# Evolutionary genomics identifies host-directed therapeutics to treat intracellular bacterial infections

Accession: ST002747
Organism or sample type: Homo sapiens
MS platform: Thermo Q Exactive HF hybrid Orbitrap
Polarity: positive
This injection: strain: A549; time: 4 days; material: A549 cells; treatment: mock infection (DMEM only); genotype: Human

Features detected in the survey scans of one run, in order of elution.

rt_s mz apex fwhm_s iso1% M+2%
256 214.102 4.0e5 15 - -
259 61.040 1.7e6 8 - -
259 283.103 2.4e5 35 - -
259 83.060 1.4e6 5 - -
262 218.904 6.2e5 18 - -
262 61.040 1.6e6 4 - -
262 259.930 3.0e5 19 - -
262 148.043 2.9e5 13 - -
262 80.049 1.1e6 2 - -
262 196.097 7.6e5 6 14 -
262 178.080 2.5e5 11 - -
262 316.186 2.3e5 29 18 -
263 100.076 2.7e6 6 - -
263 257.932 3.3e5 15 - -
264 83.060 1.8e6 4 - -
265 152.071 6.1e5 17 12 -
265 216.906 6.8e5 30 - -
265 235.111 4.8e5 7 - -
266 80.049 1.1e6 11 - -
267 60.045 1.0e6 6 - -
268 61.040 1.6e6 4 - -
269 86.096 1.1e6 7 - -
269 333.148 2.5e5 30 - -
269 83.060 1.5e6 4 - -
270 61.040 1.5e6 7 - -
270 758.569 3.6e5 8 55 -
270 786.600 2.5e5 11 55 -
270 83.060 1.6e6 6 - -
270 74.085 3.3e5 13 - -
270 141.066 2.5e5 130 - -
272 77.039 2.5e5 16 - -
272 97.076 1.8e6 5 - -
272 760.585 1.5e6 9 49 -
272 355.063 4.5e5 6 27 -
273 100.076 2.6e6 11 - -
273 214.101 3.2e5 7 - -
274 732.553 1.5e6 6 44 -
274 718.574 2.8e5 10 49 -
274 148.043 2.5e5 6 - -
275 138.995 1.3e6 58 5 -
275 343.295 1.3e6 12 23 -
275 199.975 2.4e5 14 - -
276 217.155 1.6e6 5 12 -
276 75.093 3.2e5 20 - -
276 707.541 2.3e5 6 - -
276 77.039 2.3e5 4 - -
277 706.538 4.7e5 8 - -
278 221.095 1.7e6 5 10 5
278 140.962 3.0e5 48 - -
278 196.180 2.4e5 6 - -
278 247.165 3.6e5 6 - -
279 172.956 2.7e5 14 - -
280 132.102 2.1e6 9 8 -
280 61.040 1.7e6 4 - -
280 181.988 1.1e6 43 - -
280 229.155 3.5e5 6 - -
280 214.099 2.9e5 5 - -
280 115.075 2.5e5 10 - -
280 302.207 6.4e5 6 20 -
280 143.118 2.5e5 6 - -
280 300.290 2.4e5 5 - -
280 219.174 2.4e5 22 - -
281 132.065 3.0e5 10 - -
281 148.043 2.9e5 12 - -
281 102.091 3.3e5 36 - -
282 141.959 2.2e6 82 - -
282 214.101 4.1e5 7 - -
282 77.039 2.6e5 6 - -
282 214.080 4.2e5 7 - -
283 159.028 2.6e6 2 - -
283 61.040 1.6e6 7 - -
283 192.159 1.4e6 10 12 -
283 91.054 2.3e5 18 - -
283 100.076 2.7e6 8 - -
283 274.274 4.1e5 17 - -
284 399.260 3.4e5 4 34 -
285 117.085 8.6e5 1 - -
285 216.095 2.3e5 2 - -
285 114.091 1.0e6 29 - -
285 316.223 3.9e5 9 - -
285 236.150 1.7e6 8 14 -
285 60.045 1.3e6 4 - -
285 101.115 8.1e5 8 - -
285 83.085 2.5e5 10 - -
286 137.056 4.0e5 5 - -
287 141.000 1.6e6 161 - -
287 214.077 5.7e5 39 - -
287 77.039 3.2e5 3 - -
287 97.076 2.1e6 7 7 -
287 339.177 1.0e6 8 14 -
288 83.060 2.6e6 14 - -
288 196.179 2.3e5 6 - -
289 61.040 1.5e6 2 - -
289 77.039 2.4e5 2 - -
289 119.126 1.1e6 11 - -
289 114.091 9.4e5 7 - -
289 166.086 4.8e5 8 - -
289 74.060 2.6e5 13 - -
289 196.180 2.4e5 3 - -
290 116.143 6.7e5 43 - -
290 139.050 4.6e5 18 - -
290 114.061 3.0e5 6 - -
290 137.036 2.6e5 2 - -
291 216.095 2.9e5 11 - -
291 214.102 4.1e5 10 - -
291 113.964 4.0e5 7 - -
291 77.039 3.2e5 6 - -
292 221.095 4.7e5 4 - -
292 60.045 1.4e6 4 - -
292 210.135 3.1e5 12 - -
292 137.034 3.0e5 4 - -
292 99.092 2.8e5 4 - -
293 203.048 2.4e6 12 7 -
293 137.039 1.3e6 11 - -
293 230.144 1.2e6 7 - -
293 227.125 1.2e6 7 - -
293 318.300 9.3e5 9 19 -
293 701.559 6.9e5 10 59 -
293 135.084 4.3e5 8 - -
293 172.119 3.7e5 5 - -
293 175.138 3.4e5 5 - -
293 196.159 3.0e5 11 - -
293 117.080 2.6e5 5 - -
293 78.173 2.3e5 12 - -
294 100.076 2.6e6 10 - -
294 300.192 1.7e6 4 13 -
294 115.063 7.4e5 10 - -
294 137.016 4.2e5 9 - -
294 118.082 4.1e5 10 - -
294 233.163 3.3e5 7 - -
294 137.058 2.3e5 3 - -
294 251.185 2.3e5 9 - -
294 83.060 2.8e6 5 - -
294 253.123 2.2e6 10 11 -
294 116.071 2.1e6 12 8 -
294 61.040 1.8e6 10 - -
294 270.119 8.4e5 9 17 -
294 60.081 5.1e5 9 - -
294 689.559 4.5e5 9 46 -
294 60.058 3.1e5 12 - -
295 315.264 3.8e5 7 - -
295 119.035 3.1e5 12 - -
296 84.081 1.0e6 18 - -
296 216.113 3.9e5 5 - -
296 195.099 3.5e5 9 - -
296 113.035 2.6e5 6 - -
296 126.066 2.4e5 15 - -
296 139.053 2.4e5 16 - -
297 138.043 2.6e6 19 6 -
297 247.165 1.5e6 5 16 -
297 240.109 1.2e6 9 - -
297 295.066 1.2e6 12 - -
297 675.543 9.9e5 11 52 14
297 236.970 7.2e5 19 - -
297 125.107 6.8e5 12 - -
297 175.002 6.2e5 20 - -
297 200.103 5.9e5 15 - -
297 302.171 5.0e5 10 - -
297 277.997 4.8e5 19 - -
297 183.076 3.4e5 14 - -
297 110.035 2.7e5 9 - -
297 325.162 1.7e6 5 15 -
297 72.081 8.4e5 22 - -
297 288.192 4.6e5 5 - -
297 119.035 4.0e5 4 - -
297 383.204 3.7e5 4 - -
298 80.049 9.4e5 16 - -
299 214.080 4.0e5 9 - -
299 181.083 2.3e5 14 - -
299 269.101 1.3e6 12 - -
299 67.025 1.2e6 17 - -
299 260.186 9.2e5 5 - -
299 67.026 8.3e5 17 - -
299 433.244 6.8e5 8 25 -
299 316.284 4.0e5 7 - -
299 508.376 3.4e5 12 - -
299 315.211 2.5e5 5 - -
299 294.100 2.3e5 10 - -
300 60.045 1.5e6 10 - -
300 458.062 5.3e5 10 - -
300 196.179 2.5e5 7 - -
300 312.111 3.7e5 6 - -
300 434.339 3.0e5 11 - -
300 212.074 2.9e5 37 - -
300 210.058 2.7e5 19 - -
301 132.102 1.5e6 3 - -
301 314.207 1.4e6 6 - -
301 114.091 8.8e5 54 - -
301 368.029 6.9e5 16 15 -
301 267.134 6.2e5 3 27 -
301 363.050 5.3e5 6 - -
301 196.159 2.8e5 5 - -
301 137.059 2.5e5 7 - -
301 215.175 2.4e5 8 - -
301 134.118 1.5e6 3 - -
301 114.128 5.1e5 24 - -
301 204.098 5.1e5 28 - -
301 258.170 3.9e5 5 - -
301 268.082 2.9e5 16 - -
301 84.081 1.1e6 5 - -
301 110.020 1.0e6 63 - -
302 77.039 3.3e5 9 - -
303 343.295 1.0e6 3 22 -
303 214.100 3.5e5 3 - -
303 196.180 2.3e5 3 - -
305 100.076 2.7e6 19 - -
305 187.108 6.1e5 11 - -
305 106.086 3.6e5 31 - -
305 127.087 2.6e5 9 - -
305 214.102 4.9e5 4 - -
306 104.087 1.9e6 2 - -
306 174.953 2.5e5 3 - -
306 119.068 4.6e5 40 - -
306 265.122 1.8e6 4 8 -
306 288.192 5.4e5 5 - -
306 103.809 5.3e5 2 - -
306 113.964 4.6e5 38 - -
306 70.065 2.8e5 5 - -
307 77.039 3.9e5 12 - -
307 89.042 2.7e5 5 - -
307 92.037 7.8e5 32 - -
307 180.990 7.3e5 64 - -
307 199.181 3.3e5 38 - -
307 216.095 3.2e5 3 - -
307 199.975 2.7e5 4 - -
308 480.345 9.5e5 11 - -
308 233.112 3.7e5 11 - -
309 61.040 2.0e6 19 - -
309 183.989 7.4e5 14 - -
309 329.005 5.8e5 120 - -
309 224.996 9.4e5 23 - -
309 97.969 5.8e5 52 - -
309 91.054 4.7e5 2 - -
310 84.081 1.4e6 15 - -
310 105.109 1.3e6 4 - -
310 267.134 3.4e5 4 - -
310 60.081 1.0e6 5 - -
310 93.074 8.0e5 16 - -
310 224.012 5.3e5 8 - -
310 104.099 2.2e6 7 - -
310 138.091 4.7e5 3 - -
311 190.090 4.9e5 13 - -
312 107.126 2.0e6 9 - -
312 207.207 1.5e6 6 - -
312 258.108 7.1e5 14 - -
312 104.406 2.0e6 3 - -
312 60.081 1.3e6 5 - -
312 112.051 1.1e6 4 - -
312 466.329 3.9e5 8 - -
312 224.201 3.8e5 7 - -
313 295.223 2.3e6 6 - -
313 172.956 6.9e5 11 - -
313 319.132 2.9e5 8 - -
313 148.114 8.9e5 2 - -
314 97.969 5.8e5 7 - -
314 98.512 5.5e5 5 - -
314 327.008 5.3e5 116 - -
314 116.143 3.9e5 18 - -
314 217.089 4.8e5 36 - -
314 204.098 4.2e5 10 - -
315 176.074 3.0e5 5 - -
315 186.981 2.9e5 23 - -
315 701.558 1.2e6 2 37 -
315 265.121 8.3e5 4 - -
315 162.076 4.8e5 20 - -
315 216.095 4.5e5 25 - -
315 730.532 4.2e5 2 123 -
315 338.342 3.5e5 5 - -
315 373.244 2.8e5 3 - -
315 191.043 2.5e5 3 - -
315 203.048 2.3e5 5 - -
316 521.343 2.4e5 4 - -
316 88.112 1.2e6 14 - -
316 155.118 3.4e5 5 - -
316 125.107 2.9e5 6 - -
316 60.045 1.5e6 17 - -
316 502.292 4.3e5 4 - -
316 287.233 4.0e5 4 - -
317 438.298 1.6e6 5 25 -
317 104.128 1.0e6 3 - -
317 675.543 8.9e5 5 39 -
317 528.393 6.0e5 5 - -
317 204.087 3.5e5 8 - -
317 60.058 2.7e5 3 - -
317 226.216 2.6e5 57 - -
317 72.081 1.2e6 7 - -
317 300.192 5.4e5 5 - -
317 288.192 3.9e5 3 - -
318 223.988 3.0e5 33 - -
318 158.154 1.7e6 5 - -
318 510.356 4.1e5 6 - -
318 154.990 3.6e5 17 - -
318 211.133 2.9e5 61 - -
319 118.086 8.9e5 28 - -
319 520.340 6.5e5 7 - -
320 104.125 4.1e5 2 - -
320 214.101 3.7e5 9 - -
320 142.097 3.2e5 7 - -
320 77.039 3.1e5 6 - -
320 510.392 9.9e5 5 33 -
320 131.118 4.7e5 7 - -
320 276.126 3.6e5 11 - -
320 506.360 2.5e5 3 - -
320 554.393 2.4e5 4 - -
321 214.077 4.9e5 8 - -
321 185.092 2.4e5 50 - -
321 100.076 2.5e6 8 - -
321 274.176 1.8e6 10 16 -
321 518.322 3.1e5 4 - -
321 124.083 2.6e5 4 - -
321 508.376 2.1e6 5 30 -
321 83.060 2.1e6 4 - -
321 60.064 8.0e5 3 - -
321 160.116 3.2e5 8 - -
323 132.102 1.7e6 21 - -
323 480.344 9.7e5 4 26 -
323 138.091 4.1e5 10 - -
324 253.118 2.1e6 4 16 -
324 258.170 1.1e6 5 - -
324 285.994 3.9e5 14 - -
324 452.277 2.7e5 6 23 -
324 173.092 2.4e5 7 - -
325 132.102 1.8e6 2 - -
325 435.009 2.7e5 8 - -
325 166.072 1.5e6 8 8 -
325 100.112 6.9e5 16 - -
325 290.973 5.0e5 12 - -
325 362.185 3.8e5 4 - -
325 228.196 3.2e5 16 - -
325 174.022 3.2e5 12 - -
325 192.047 2.7e5 5 - -
326 302.196 2.2e6 4 17 -
326 468.308 2.2e6 6 23 5
326 88.022 1.9e6 6 - -
326 482.326 1.3e6 6 30 -
326 80.049 6.7e5 24 - -
326 234.097 5.1e5 20 13 -
326 196.159 2.3e5 6 - -
326 116.107 3.2e5 13 - -
327 191.039 3.0e5 8 - -
328 480.309 4.7e5 6 26 -
328 487.352 2.8e5 6 33 -
328 115.075 2.4e5 11 - -
328 132.102 1.8e6 4 - -
328 88.112 7.5e5 20 - -
328 334.295 4.0e5 3 - -
329 100.076 2.4e6 14 - -
329 524.371 2.0e6 3 31 -
329 61.040 1.8e6 8 - -
329 293.191 5.5e5 6 39 -
329 585.374 3.9e5 6 33 -
329 148.097 3.4e5 14 - -
329 287.233 2.8e5 3 - -
329 318.148 2.6e5 6 - -
329 254.121 2.4e5 3 - -
329 529.399 2.7e6 4 28 5
329 522.355 1.4e6 5 29 -
329 114.066 1.3e6 2 7 -
329 77.039 2.9e5 7 - -
330 169.257 2.1e6 4 7 -
330 86.129 2.3e5 5 - -
330 76.076 7.5e5 2 - -
330 304.187 4.1e5 3 - -
331 102.128 2.8e6 29 - -
331 112.112 2.3e6 2 - -
331 132.102 1.3e6 9 - -
331 68.130 1.0e6 5 - -
331 155.054 9.5e5 9 - -
331 66.115 8.4e5 5 - -
331 84.126 5.6e5 5 - -
331 454.293 4.9e5 5 - -
331 104.071 3.8e5 10 - -
331 180.069 3.3e5 8 - -
331 61.040 1.7e6 2 - -
332 127.073 1.2e6 8 3 -
332 77.039 2.4e5 2 - -
332 160.201 2.8e5 3 - -
332 244.154 5.6e5 11 15 -
332 508.376 4.5e5 5 30 -
332 510.392 2.4e5 3 - -
333 77.039 2.4e5 3 - -
334 175.108 2.5e6 7 9 -
334 344.218 3.4e5 10 17 -
334 259.147 4.5e5 6 - -
334 152.047 2.2e6 10 - -
334 440.313 3.8e5 5 22 -
334 241.227 3.7e5 6 - -
334 495.327 3.6e5 5 - -
334 466.329 3.6e5 3 27 -
334 182.165 2.9e5 7 - -
335 112.112 2.2e6 5 - -
335 76.076 1.8e6 5 - -
335 83.060 1.7e6 5 - -
335 133.072 1.0e6 6 - -
335 154.044 7.4e5 10 - -
336 294.145 4.3e5 4 - -
336 304.186 3.3e5 3 - -
337 133.072 1.1e6 4 4 -
337 214.101 4.1e5 12 - -
337 61.040 1.9e6 10 - -
